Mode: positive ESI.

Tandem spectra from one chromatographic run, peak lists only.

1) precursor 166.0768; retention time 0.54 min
High [>25%]: 120.080
Mid [5-25%]: 149.058
Low [<5%]: 158.080 / 154.040 / 149.080 / 149.022 / 133.050 / 122.121 / 122.037 / 121.965 / 121.080 / 121.064

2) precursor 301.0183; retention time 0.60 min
High [>25%]: 221.058 / 186.089
Mid [5-25%]: 301.022 / 223.054 / 221.196 / 219.029 / 206.035 / 187.091 / 170.072 / 168.053
Low [<5%]: 283.145 / 283.024 / 282.173 / 281.159 / 267.157 / 222.056 / 214.129 / 211.058 / 169.111 / 144.080 / 139.064 / 137.060 / 131.052 / 124.073 / 114.061 / 109.074 / 102.057 / 94.062

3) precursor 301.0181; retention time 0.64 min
High [>25%]: 221.058 / 186.088
Mid [5-25%]: 301.021 / 223.056 / 222.062 / 219.046 / 185.081 / 108.068
Low [<5%]: 281.120 / 276.295 / 270.107 / 265.113 / 241.063 / 211.040 / 204.031 / 203.050 / 181.048 / 170.116 / 169.041 / 163.097 / 159.078 / 156.070 / 150.053 / 139.052 / 127.114 / 121.062 / 90.056 / 81.034

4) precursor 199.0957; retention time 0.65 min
High [>25%]: 199.094
Mid [5-25%]: 187.060 / 181.078 / 181.048 / 180.035 / 177.038 / 174.982 / 164.073 / 163.019 / 154.090 / 154.013 / 152.074 / 152.056 / 141.050 / 137.029 / 136.076 / 125.075 / 84.051
Low [<5%]: 95.050

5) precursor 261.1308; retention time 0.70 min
High [>25%]: 261.133
Mid [5-25%]: 242.152 / 209.024 / 204.111 / 167.109 / 158.995 / 147.078 / 144.108 / 141.091 / 137.029 / 133.104 / 88.041
Low [<5%]: 238.914 / 207.049 / 128.045 / 100.076

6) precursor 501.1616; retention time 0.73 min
High [>25%]: 501.157
Mid [5-25%]: 420.864 / 383.100 / 370.133 / 353.021 / 343.044 / 339.065 / 317.087 / 310.088 / 306.144 / 304.998 / 303.113 / 299.115 / 289.180 / 285.054 / 278.976 / 277.045 / 256.127 / 248.956 / 230.958 / 225.093 / 206.052 / 201.127 / 199.102 / 194.994 / 142.935 / 140.030 / 89.063

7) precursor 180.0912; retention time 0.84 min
High [>25%]: 180.088 / 171.084
Mid [5-25%]: 177.042 / 172.085 / 170.081 / 168.011 / 163.038 / 160.038 / 156.040 / 153.109 / 153.033 / 151.032 / 146.134 / 146.090 / 143.110 / 140.080 / 135.084 / 135.017 / 133.035 / 133.018 / 127.046 / 113.097 / 108.088
Low [<5%]: 99.082

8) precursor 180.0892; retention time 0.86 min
High [>25%]: 180.091 / 171.085
Mid [5-25%]: 175.026 / 162.134 / 162.079 / 153.077 / 152.110 / 152.034 / 151.038 / 145.007 / 144.101 / 143.104 / 139.041 / 136.082 / 127.052 / 116.033 / 107.086 / 85.066
Low [<5%]: 133.032 / 129.160 / 127.008 / 120.082

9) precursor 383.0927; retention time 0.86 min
High [>25%]: 383.096 / 225.108 / 183.099
Mid [5-25%]: 381.123 / 367.005 / 351.023 / 318.134 / 304.078 / 301.054 / 251.084 / 248.101 / 231.073 / 226.081 / 225.068 / 225.040 / 223.090 / 222.077 / 218.076 / 217.067 / 214.061 / 213.060 / 200.983 / 177.008 / 171.093 / 163.061 / 158.993 / 145.057 / 111.033

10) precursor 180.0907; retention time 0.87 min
High [>25%]: 180.092 / 171.086 / 118.044
Mid [5-25%]: 164.064 / 162.077 / 159.063 / 158.062 / 153.122 / 151.152 / 151.049 / 149.048 / 143.102 / 133.017 / 129.074 / 125.097 / 125.024 / 116.032 / 107.074 / 100.117
Low [<5%]: 176.977 / 151.069 / 133.065 / 99.045

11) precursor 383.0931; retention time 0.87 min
High [>25%]: 383.097 / 225.112
Mid [5-25%]: 365.189 / 348.151 / 328.068 / 327.093 / 314.228 / 313.117 / 307.065 / 298.046 / 275.043 / 245.078 / 245.052 / 229.070 / 226.113 / 225.081 / 223.125 / 219.020 / 203.077 / 187.078 / 186.119 / 185.043 / 183.099 / 167.055 / 165.010 / 157.082 / 127.039 / 115.053

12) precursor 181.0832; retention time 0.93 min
High [>25%]: 181.086 / 171.085
Mid [5-25%]: 167.020 / 165.092 / 163.033 / 157.974 / 140.952 / 138.088 / 137.060 / 119.084 / 112.076 / 93.033

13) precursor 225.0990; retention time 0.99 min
High [>25%]: 217.072 / 214.092 / 208.097 / 206.119 / 204.071 / 203.051 / 197.079 / 187.087 / 184.968 / 180.084 / 179.066 / 178.087 / 166.092 / 161.095 / 153.967 / 153.089 / 151.038 / 149.068 / 133.101 / 127.050 / 123.080 / 101.060 / 99.042 / 95.086 / 95.057 / 81.069

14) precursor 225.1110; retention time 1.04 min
High [>25%]: 225.108
Mid [5-25%]: 209.076 / 209.044 / 207.120 / 206.031 / 202.062 / 202.036 / 154.941 / 85.029
Low [<5%]: 220.048 / 209.940 / 207.144 / 207.094 / 187.093 / 183.109 / 177.126 / 175.020 / 167.067 / 164.069 / 141.019 / 127.075 / 122.061

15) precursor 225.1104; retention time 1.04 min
High [>25%]: 225.112
Mid [5-25%]: 213.062 / 207.055 / 190.967 / 190.018 / 169.080 / 151.049 / 142.051 / 111.080
Low [<5%]: 208.095 / 207.093 / 203.059 / 202.870 / 196.147 / 180.021 / 178.084 / 156.957 / 139.072 / 137.098 / 134.090 / 129.051 / 127.111 / 107.085

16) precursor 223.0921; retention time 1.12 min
High [>25%]: 223.094
Mid [5-25%]: 218.949 / 215.089 / 207.141 / 207.066 / 199.016 / 197.128 / 179.043 / 169.900 / 164.080 / 153.029 / 138.025 / 130.019 / 127.040 / 91.051
Low [<5%]: 205.119 / 192.102 / 154.942 / 147.109 / 81.033

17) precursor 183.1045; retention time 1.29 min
High [>25%]: 165.092 / 155.106 / 137.094 / 125.058 / 123.079
Mid [5-25%]: 180.047 / 167.101 / 167.060 / 166.100 / 166.054 / 151.025 / 147.078 / 141.960 / 140.046 / 138.090 / 133.032 / 127.072 / 118.944 / 113.097 / 109.062 / 106.009 / 101.057 / 97.058 / 95.088 / 85.063 / 83.050 / 82.031 / 81.070

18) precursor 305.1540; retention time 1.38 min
High [>25%]: 305.155
Mid [5-25%]: 303.152 / 288.153 / 286.135 / 244.105 / 239.091 / 232.975 / 225.043 / 222.055 / 207.064 / 199.040 / 189.007 / 173.066 / 155.033 / 150.981 / 148.082 / 139.076 / 139.007 / 137.058 / 125.061 / 113.055 / 104.065

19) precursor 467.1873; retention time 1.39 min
High [>25%]: 467.191
Mid [5-25%]: 465.127 / 390.657 / 364.856 / 335.097 / 326.981 / 281.139 / 267.156 / 267.118 / 266.064 / 265.986 / 265.135 / 265.104 / 262.967 / 254.105 / 246.918 / 244.974 / 237.130 / 234.125 / 231.194 / 225.104 / 224.097 / 223.094 / 213.133 / 166.054 / 98.106
Low [<5%]: 376.025 / 276.087

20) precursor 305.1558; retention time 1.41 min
High [>25%]: 305.154
Mid [5-25%]: 303.136 / 298.955 / 271.073 / 259.081 / 253.102 / 247.105 / 218.060 / 211.083 / 187.061 / 165.010 / 152.059 / 151.004 / 137.059
Low [<5%]: 258.085 / 239.002 / 203.054 / 163.072

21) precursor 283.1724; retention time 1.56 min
High [>25%]: 89.058
Mid [5-25%]: 281.150 / 265.140 / 261.990 / 255.084 / 241.069 / 238.063 / 236.149 / 227.053 / 225.086 / 223.096 / 222.059 / 221.125 / 217.132 / 212.066 / 207.176 / 201.039 / 196.133 / 185.098 / 181.066 / 173.129 / 166.088 / 162.973 / 133.084 / 132.979 / 129.062 / 124.033 / 85.100

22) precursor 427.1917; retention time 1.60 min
High [>25%]: 265.146
Mid [5-25%]: 425.173 / 383.028 / 323.123 / 269.038 / 267.119 / 266.149 / 264.118 / 260.011 / 247.145 / 247.127 / 235.137 / 235.062 / 229.125 / 223.092 / 214.036 / 211.097 / 204.110 / 196.092 / 187.111 / 183.107 / 176.110 / 175.073 / 165.086 / 149.095 / 121.066 / 95.048 / 87.040

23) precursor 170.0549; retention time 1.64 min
High [>25%]: 170.055 / 141.053 / 125.059
Mid [5-25%]: 160.068 / 156.032 / 155.029 / 151.035 / 151.003 / 142.059 / 137.021 / 126.030 / 124.047 / 124.014 / 123.079 / 113.058 / 111.044 / 111.006 / 109.027 / 97.030

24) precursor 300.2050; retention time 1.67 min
High [>25%]: 283.175 / 137.059
Mid [5-25%]: 284.179 / 265.142 / 256.075 / 229.080 / 214.080 / 213.030 / 205.089 / 186.074 / 179.108 / 177.090 / 168.075 / 157.126 / 151.092 / 133.084 / 122.035 / 89.061
Low [<5%]: 283.119 / 280.020 / 265.178 / 238.152 / 195.093 / 185.084 / 141.058 / 131.070 / 93.071 / 90.062

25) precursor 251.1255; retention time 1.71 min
High [>25%]: 251.127
Mid [5-25%]: 229.035 / 225.213 / 222.097 / 220.083 / 219.066 / 215.132 / 211.083 / 203.073 / 198.099 / 197.065 / 189.124 / 187.069 / 164.109 / 164.081 / 157.065 / 157.044 / 133.061 / 98.975
Low [<5%]: 243.005 / 133.050

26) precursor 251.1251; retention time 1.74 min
High [>25%]: 251.127
Mid [5-25%]: 236.080 / 234.100 / 233.285 / 225.040 / 215.125 / 207.061 / 198.121 / 189.094 / 179.090 / 162.146 / 159.065 / 158.116 / 153.052 / 131.052 / 121.082 / 89.061 / 83.024
Low [<5%]: 230.035 / 219.047 / 207.091 / 204.101 / 177.085 / 174.057 / 160.133

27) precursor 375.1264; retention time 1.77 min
High [>25%]: 375.128
Mid [5-25%]: 373.194 / 373.122 / 344.135 / 338.652 / 309.095 / 306.144 / 305.139 / 303.080 / 297.173 / 290.054 / 256.987 / 255.035 / 245.007 / 233.065 / 199.090 / 185.080 / 183.112 / 181.066 / 172.953 / 165.089 / 162.092 / 144.079 / 140.046 / 130.068 / 129.065 / 107.050 / 84.044

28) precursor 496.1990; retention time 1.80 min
High [>25%]: 185.081
Mid [5-25%]: 299.111 / 285.120 / 281.101 / 251.127 / 209.079 / 186.088 / 183.101 / 170.070 / 153.054 / 125.061
Low [<5%]: 493.157 / 447.169 / 438.188 / 351.103 / 347.131 / 297.132 / 295.117 / 269.133 / 268.067 / 242.141 / 223.071 / 198.072 / 187.097 / 173.095 / 171.063 / 126.062 / 107.044

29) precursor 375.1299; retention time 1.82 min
High [>25%]: 375.126 / 373.124
Mid [5-25%]: 373.169 / 369.199 / 364.173 / 328.102 / 279.106 / 276.122 / 273.212 / 266.136 / 259.036 / 240.136 / 238.051 / 219.047 / 216.089 / 213.074 / 212.079 / 209.069 / 203.048 / 185.077 / 182.083 / 179.067 / 150.017 / 141.092 / 140.066 / 119.083 / 95.059 / 93.073

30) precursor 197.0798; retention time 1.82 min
High [>25%]: 197.078 / 179.073 / 151.039 / 125.059
Mid [5-25%]: 181.084 / 169.063 / 163.075 / 151.077 / 91.056
Low [<5%]: 188.077 / 182.052 / 179.036 / 177.059 / 174.977 / 163.113 / 153.057 / 151.111 / 149.050 / 137.094 / 135.080 / 126.066 / 123.079 / 111.044 / 107.076 / 104.030 / 99.045 / 95.050 / 85.023

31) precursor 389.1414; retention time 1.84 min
High [>25%]: 389.142 / 387.163
Mid [5-25%]: 363.136 / 329.138 / 327.143 / 326.057 / 320.039 / 311.106 / 303.118 / 281.066 / 277.145 / 261.064 / 254.148 / 250.052 / 239.089 / 226.138 / 201.010 / 195.061 / 193.091 / 191.102 / 185.162 / 185.082 / 168.040 / 164.110 / 155.026 / 151.032 / 149.034 / 145.042

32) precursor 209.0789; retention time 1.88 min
High [>25%]: 209.078 / 178.061
Mid [5-25%]: 194.054 / 194.019 / 181.087 / 181.046 / 175.110 / 151.080 / 133.099 / 133.068 / 99.043 / 93.070
Low [<5%]: 205.062 / 193.049 / 166.059 / 164.067 / 153.063 / 147.047 / 144.075 / 125.054 / 121.066

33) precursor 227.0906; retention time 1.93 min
High [>25%]: 227.089 / 209.082 / 178.062 / 167.068
Mid [5-25%]: 214.060 / 211.082 / 209.122 / 196.073 / 195.062 / 183.064 / 182.086 / 181.087 / 179.034 / 175.112 / 169.121 / 169.077 / 168.073 / 166.060 / 157.055 / 155.034 / 139.072 / 137.059 / 136.057 / 135.042 / 113.055 / 111.042 / 99.045 / 91.054

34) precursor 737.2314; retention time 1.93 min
High [>25%]: 498.149 / 185.081
Mid [5-25%]: 517.127 / 501.163 / 499.146 / 403.085 / 351.108 / 340.087 / 268.068 / 137.062
Low [<5%]: 519.128 / 500.650 / 500.162 / 499.654 / 499.106 / 497.138 / 445.104 / 365.111 / 283.043 / 259.065 / 253.068 / 241.136 / 223.054 / 186.082 / 183.085 / 153.052 / 141.051 / 127.870

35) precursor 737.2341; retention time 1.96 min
High [>25%]: 499.157 / 498.653 / 498.150 / 185.081
Mid [5-25%]: 737.235 / 535.138 / 517.124 / 501.157 / 499.659 / 453.132 / 432.135 / 406.108 / 403.095 / 365.117 / 351.104 / 313.071 / 243.170 / 237.027 / 227.092 / 133.056 / 124.994
Low [<5%]: 366.199 / 307.138 / 281.114 / 274.029 / 259.081 / 185.012 / 125.065

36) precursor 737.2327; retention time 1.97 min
High [>25%]: 498.650 / 498.149 / 185.079
Mid [5-25%]: 517.129 / 501.146 / 499.155 / 403.086 / 365.122 / 351.102 / 259.064 / 237.024 / 185.046
Low [<5%]: 733.379 / 518.124 / 500.140 / 454.228 / 453.142 / 423.145 / 340.087 / 315.066 / 301.058 / 293.147 / 283.049 / 268.062 / 233.113 / 227.093 / 209.085 / 196.050

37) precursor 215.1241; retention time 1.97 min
High [>25%]: 215.125
Mid [5-25%]: 213.110 / 198.153 / 179.066 / 168.070 / 108.051 / 100.074 / 98.066 / 87.047
Low [<5%]: 196.102 / 183.051 / 183.024 / 155.069 / 134.027 / 133.105

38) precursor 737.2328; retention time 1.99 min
High [>25%]: 498.651 / 498.150 / 185.077
Mid [5-25%]: 518.124 / 517.122 / 501.155 / 499.658 / 499.152 / 365.116 / 351.103 / 268.069 / 201.006
Low [<5%]: 535.136 / 523.137 / 502.158 / 453.129 / 403.093 / 385.081 / 326.092 / 313.059 / 299.103 / 291.036 / 268.041 / 259.057 / 237.031 / 155.069 / 153.051 / 133.047

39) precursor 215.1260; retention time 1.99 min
High [>25%]: 215.125 / 198.149
Mid [5-25%]: 213.111 / 180.085 / 179.030 / 169.086 / 168.074 / 167.072 / 163.049 / 161.086 / 111.083 / 87.042
Low [<5%]: 199.038 / 198.122 / 181.082 / 164.077 / 100.075 / 98.060 / 88.048 / 86.058

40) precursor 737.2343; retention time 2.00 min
High [>25%]: 498.651 / 498.150 / 185.081
Mid [5-25%]: 517.120 / 501.165 / 499.149 / 403.088 / 351.102 / 259.066 / 186.087 / 170.057
Low [<5%]: 737.226 / 535.130 / 519.128 / 453.132 / 427.096 / 385.106 / 352.129 / 315.090 / 313.051 / 298.027 / 260.067 / 227.090 / 219.017 / 202.049 / 153.054 / 133.047 / 115.036

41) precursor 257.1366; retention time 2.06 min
High [>25%]: 165.089 / 137.060
Mid [5-25%]: 257.138 / 240.166 / 238.100 / 237.187 / 231.111 / 222.082 / 214.048 / 211.104 / 200.057 / 183.103 / 181.090 / 181.046 / 177.008 / 166.096 / 163.077 / 143.086 / 136.065 / 134.069 / 133.063 / 122.067 / 122.034 / 119.087 / 108.054 / 105.071
Low [<5%]: 138.063 / 75.045

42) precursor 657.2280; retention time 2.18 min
High [>25%]: 271.031 / 156.011
Mid [5-25%]: 273.022 / 272.032 / 157.013
Low [<5%]: 409.181 / 406.164 / 367.218 / 348.099 / 345.005 / 316.153 / 207.132 / 177.976 / 131.085

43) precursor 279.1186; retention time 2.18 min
High [>25%]: 279.119
Mid [5-25%]: 249.103 / 243.160 / 243.127 / 239.066 / 237.023 / 217.096 / 191.107 / 181.089 / 171.063 / 163.074 / 158.099 / 138.044 / 79.055
Low [<5%]: 277.112 / 264.156 / 263.083 / 207.136 / 205.074 / 201.124 / 201.060 / 158.017 / 149.097 / 127.111 / 126.056 / 125.088 / 121.104 / 80.012

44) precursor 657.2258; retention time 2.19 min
High [>25%]: 271.031 / 156.010
Mid [5-25%]: 273.028 / 272.033
Low [<5%]: 409.193 / 207.140

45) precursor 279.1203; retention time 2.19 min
High [>25%]: 279.122
Mid [5-25%]: 273.005 / 261.146 / 260.085 / 251.080 / 237.109 / 234.057 / 226.096 / 221.123 / 219.063 / 207.035 / 199.046 / 195.086 / 183.039 / 177.011 / 156.020 / 147.117 / 108.049 / 98.976
Low [<5%]: 251.126 / 243.061 / 217.097 / 197.119 / 151.037 / 147.022

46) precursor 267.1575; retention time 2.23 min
High [>25%]: 267.155
Mid [5-25%]: 265.109 / 205.042 / 187.083 / 159.075 / 129.020 / 126.032 / 99.045 / 97.029
Low [<5%]: 248.132 / 239.091 / 239.012 / 222.076 / 220.166 / 211.073 / 203.144 / 190.095 / 177.038 / 173.099 / 161.103 / 158.067 / 156.010 / 148.085 / 137.046 / 132.073 / 131.082 / 109.065 / 87.008

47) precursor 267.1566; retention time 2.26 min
High [>25%]: 267.157
Mid [5-25%]: 249.142 / 223.169 / 221.108 / 221.027 / 215.088 / 206.086 / 196.094 / 196.072 / 194.113 / 193.095 / 192.068 / 189.086 / 187.028 / 166.051 / 165.094 / 159.086 / 147.061 / 113.062 / 98.979 / 93.069
Low [<5%]: 265.138 / 231.102 / 201.118 / 171.117 / 153.094 / 134.102 / 133.090

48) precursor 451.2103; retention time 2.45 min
High [>25%]: 451.214 / 267.156
Mid [5-25%]: 449.236 / 393.209 / 332.112 / 277.103 / 239.102 / 217.048 / 209.113 / 187.079
Low [<5%]: 436.158 / 403.147 / 387.135 / 359.106 / 329.108 / 325.208 / 314.006 / 304.053 / 281.134 / 270.108 / 265.144 / 205.082 / 201.053 / 183.080 / 183.048 / 139.074 / 126.051 / 104.107

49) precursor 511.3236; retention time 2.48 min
High [>25%]: 267.156 / 265.143
Mid [5-25%]: 285.021 / 268.160 / 181.047
Low [<5%]: 509.161 / 429.807 / 361.015 / 309.127 / 301.111 / 287.017 / 285.114 / 277.117 / 266.134 / 207.096 / 182.056 / 163.074 / 161.063 / 156.013

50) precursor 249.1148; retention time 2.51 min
High [>25%]: 249.113
Mid [5-25%]: 234.068 / 231.153 / 227.102 / 205.094 / 203.070 / 189.119 / 189.087 / 189.041 / 171.081 / 169.080 / 167.071 / 162.098 / 161.054 / 160.049 / 159.080 / 144.058 / 141.073 / 133.050 / 129.067 / 128.057 / 99.043 / 98.976 / 83.087 / 79.049 / 76.967
Low [<5%]: 191.096 / 171.035

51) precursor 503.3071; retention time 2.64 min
High [>25%]: 503.302 / 177.112 / 133.084 / 89.060
Mid [5-25%]: 501.201 / 500.176 / 497.243 / 477.159 / 459.288 / 407.115 / 348.170 / 310.203 / 309.185 / 299.205 / 292.131 / 284.174 / 283.167 / 283.146 / 265.141 / 246.070 / 235.129 / 221.111 / 187.109 / 186.091 / 178.119 / 174.066 / 134.089 / 85.068
